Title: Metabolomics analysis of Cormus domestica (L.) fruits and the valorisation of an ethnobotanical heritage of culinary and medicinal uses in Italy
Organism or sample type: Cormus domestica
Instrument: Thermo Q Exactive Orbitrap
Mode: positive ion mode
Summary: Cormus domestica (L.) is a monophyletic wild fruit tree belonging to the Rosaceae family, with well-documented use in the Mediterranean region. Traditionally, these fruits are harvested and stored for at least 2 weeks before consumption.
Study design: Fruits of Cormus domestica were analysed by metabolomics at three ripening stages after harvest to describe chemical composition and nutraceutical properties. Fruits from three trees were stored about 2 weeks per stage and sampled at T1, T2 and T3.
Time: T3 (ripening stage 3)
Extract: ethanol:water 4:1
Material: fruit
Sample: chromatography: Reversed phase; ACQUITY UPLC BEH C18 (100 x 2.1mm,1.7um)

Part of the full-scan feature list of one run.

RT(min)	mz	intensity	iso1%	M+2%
0.47	130.0496	3.2e7	6	-
0.47	147.0761	2.6e7	5	-
0.47	87.0439	2.1e7	-	-
0.47	120.0653	1.8e7	4	-
0.47	90.0548	9.2e6	-	-
0.47	133.0605	9.1e6	-	-
0.47	148.0601	9.3e7	6	-
0.47	166.0529	7.4e7	6	4
0.47	363.0682	5.0e7	15	8
0.47	146.0808	3.2e7	7	4
0.47	525.1209	1.8e7	23	-
0.47	345.1386	1.3e7	15	-
0.47	285.1177	1.0e7	10	-
0.48	116.0703	4.0e8	12	-
0.48	204.0864	1.1e8	9	-
0.48	307.1019	3.1e7	13	-
0.48	229.0702	2.6e7	10	-
0.48	138.0547	2.1e7	9	-
0.48	309.1177	1.3e7	12	-
0.48	507.1913	9.5e6	19	-
0.48	487.1651	9.4e6	21	-
0.48	183.0861	7.6e8	6	1
0.48	325.1128	4.8e8	13	2
0.48	289.0914	9.3e7	13	2
0.48	271.0808	5.6e7	11	-
0.48	247.0808	2.7e7	12	-
0.48	253.0702	2.3e7	13	-
0.48	83.0489	2.2e7	9	-
0.48	259.0808	2.1e7	13	-
0.48	223.0596	2.1e7	12	-
0.48	241.0700	1.4e7	12	-
0.48	199.0597	1.4e7	-	-
0.48	255.0970	1.1e7	-	-
0.48	181.0491	9.8e6	-	-
0.49	163.0598	1.1e8	-	-
0.49	117.0544	6.8e7	-	-
0.49	109.0282	5.1e7	7	-
0.49	103.0387	2.9e7	6	-
0.49	160.0965	1.8e7	9	-
0.49	222.0968	1.4e7	10	9
0.49	70.0649	1.1e7	-	-
0.49	112.0503	1.0e7	-	-
0.49	186.0758	1.0e7	-	-
0.49	134.0809	9.5e6	-	-
0.49	256.0811	9.3e6	-	-
0.49	127.0387	4.2e8	-	-
0.49	268.1037	1.0e8	10	-
0.49	279.0706	5.6e7	10	-
0.49	229.1542	4.5e7	12	-
0.49	335.0370	4.2e7	11	6
0.49	170.0808	2.0e7	-	-
0.49	281.0863	1.9e7	11	-
0.49	136.0615	1.8e7	-	-
0.49	206.1019	1.4e7	12	-
0.49	263.0758	1.2e7	-	-
0.49	244.0925	1.1e7	-	-
0.49	205.1179	1.1e7	-	-
0.49	146.0921	1.0e7	-	-
0.49	98.0316	9.8e6	-	-
0.49	164.0915	9.6e6	-	-
0.50	85.0283	3.0e8	5	1
0.50	129.0544	2.3e8	7	1
0.50	128.0703	6.4e7	7	-
0.50	241.1541	1.8e7	13	-
0.50	139.0499	1.3e7	-	-
0.50	73.0282	9.0e6	-	-
0.50	165.0755	2.0e8	7	1
0.50	147.0649	1.4e8	7	1
0.50	174.0757	2.7e7	7	-
0.50	261.0366	1.8e7	-	-
0.50	188.0913	1.6e7	9	-
0.50	180.1015	1.2e7	-	-
0.50	423.0891	1.1e7	16	-
0.51	145.0493	3.7e8	7	1
0.51	85.0283	3.3e8	4	-
0.51	97.0283	1.7e8	-	-
0.51	111.0439	1.1e8	7	-
0.51	99.0439	1.0e8	6	-
0.51	98.9840	5.1e7	-	-
0.51	342.1390	4.1e7	15	-
0.51	128.0420	3.1e7	10	-
0.51	159.0649	2.8e7	8	-
0.51	130.0860	2.3e7	8	-
0.51	367.1205	1.8e7	16	-
0.51	81.0333	1.6e7	-	-
0.51	133.0492	1.4e7	-	-
0.51	347.0943	1.4e7	14	-
0.51	141.0543	1.4e7	8	-
0.51	118.0860	1.1e8	6	-
0.51	115.0388	3.8e7	-	-
0.52	205.0680	3.9e8	6	1
0.52	365.1049	7.7e7	14	3
0.52	360.1494	2.9e7	13	-
0.52	298.1493	1.3e7	12	-
0.52	383.1153	3.2e7	13	-
0.52	226.1280	2.1e7	8	-
0.53	203.0523	7.4e8	6	1
0.53	180.0864	1.2e8	6	1
0.53	198.0970	1.0e8	6	1
0.53	103.0388	2.8e7	-	-
0.53	193.0703	1.6e7	-	-
0.54	319.0632	6.9e7	11	2
0.54	233.0627	1.6e7	8	-
0.54	321.0787	1.5e7	13	-
0.54	179.0547	1.4e7	7	-
0.54	133.0493	1.3e7	6	-
0.54	161.0442	1.3e7	7	-
0.54	143.0336	1.3e7	7	-
0.54	113.0231	9.8e6	-	-
0.55	230.9898	1.1e7	-	-
0.55	314.1077	3.0e7	11	-
0.55	217.0677	1.4e7	8	-
0.57	157.0105	1.4e8	5	-
0.58	89.0231	1.8e7	3	-
0.58	215.0521	1.4e7	8	-
0.59	210.0968	1.4e7	8	-
0.60	85.0283	1.1e8	-	-
0.62	85.0283	9.4e7	-	-
0.62	145.0494	8.2e7	-	-
0.63	219.0262	1.6e7	6	-
0.64	85.0283	8.5e7	-	-
0.67	85.0283	8.0e7	-	-
0.70	215.0160	8.0e7	7	1
0.70	210.0607	3.6e7	7	1
0.70	129.0180	2.7e7	6	-
0.70	175.0235	1.3e7	6	-
0.70	139.0024	1.6e7	6	-
0.70	147.0286	1.4e7	5	-
0.76	115.0389	1.0e7	-	-
0.83	145.0494	4.2e7	-	-
0.83	127.0388	6.1e7	-	-
0.83	115.0389	9.3e6	-	-
0.88	85.0283	3.9e7	-	-
0.89	268.1040	2.4e7	11	1
0.93	171.0262	2.8e7	5	-
0.94	132.1018	2.2e7	-	-
0.97	145.0494	3.5e7	-	-
0.99	85.0283	3.5e7	-	-
1.01	85.0283	3.2e7	-	-
1.03	132.1018	5.1e7	-	-
1.06	85.0283	3.3e7	-	-
1.07	132.1017	9.2e7	7	1
1.07	86.0963	1.1e7	6	-
1.11	131.0701	1.3e7	7	-
1.12	85.0283	2.8e7	-	-
1.12	315.1048	2.2e7	13	2
1.13	132.1017	4.9e7	-	-
1.21	85.0283	2.7e7	-	-
1.27	85.0284	2.3e7	-	-
1.30	275.1099	1.2e7	11	2
1.31	145.0494	2.7e7	-	-
1.35	131.0338	1.7e7	6	-
1.38	85.0283	2.2e7	-	-
1.40	122.0963	3.0e7	-	-
1.42	273.0580	2.1e7	10	2
1.46	122.0963	3.7e7	-	-
1.46	127.0388	3.3e7	-	-
1.47	85.0283	2.3e7	-	-
1.49	122.0963	4.2e7	-	-
1.50	127.0388	3.3e7	-	-
1.50	145.0494	2.1e7	-	-
1.55	122.0963	6.8e7	9	-
1.58	85.0284	1.9e7	-	-
1.64	85.0283	2.1e7	-	-
1.81	127.0388	3.0e7	-	-
1.81	145.0494	2.0e7	-	-
1.84	85.0283	1.8e7	-	-
1.95	127.0389	2.6e7	-	-
1.95	166.0861	2.4e7	10	-
1.95	145.0494	1.7e7	-	-
2.02	145.0494	1.8e7	-	-
2.02	85.0283	1.7e7	-	-
2.03	127.0388	2.4e7	-	-
2.07	85.0283	1.6e7	-	-
2.26	145.0494	1.6e7	-	-
2.37	145.0494	1.4e7	-	-
2.42	145.0494	1.6e7	-	-
2.49	185.0419	9.1e6	-	-
2.77	163.0388	2.2e7	-	-
2.79	152.1069	1.0e7	9	-
2.81	163.0388	1.2e8	-	-
2.92	163.0388	1.7e8	10	1
2.92	355.1024	1.4e8	17	3
2.93	377.0844	4.2e7	18	3
2.93	195.0651	1.7e7	11	-
3.11	181.0834	1.9e7	9	-
3.17	209.0784	2.2e7	9	-
3.17	169.0858	1.9e7	10	-
3.21	188.0706	2.3e7	12	-
3.21	205.0972	4.4e7	12	-
3.22	116.9858	9.1e6	-	-
3.32	197.0784	1.7e7	9	-
3.33	155.1541	2.1e7	10	-
3.33	127.1116	1.0e7	9	-
3.35	116.9858	9.6e6	-	-
3.36	145.1222	1.3e7	9	-
3.36	185.1148	3.7e7	8	-
3.37	109.1011	1.0e7	9	-
3.41	114.0913	1.7e7	7	-
3.44	116.9858	1.1e7	-	-
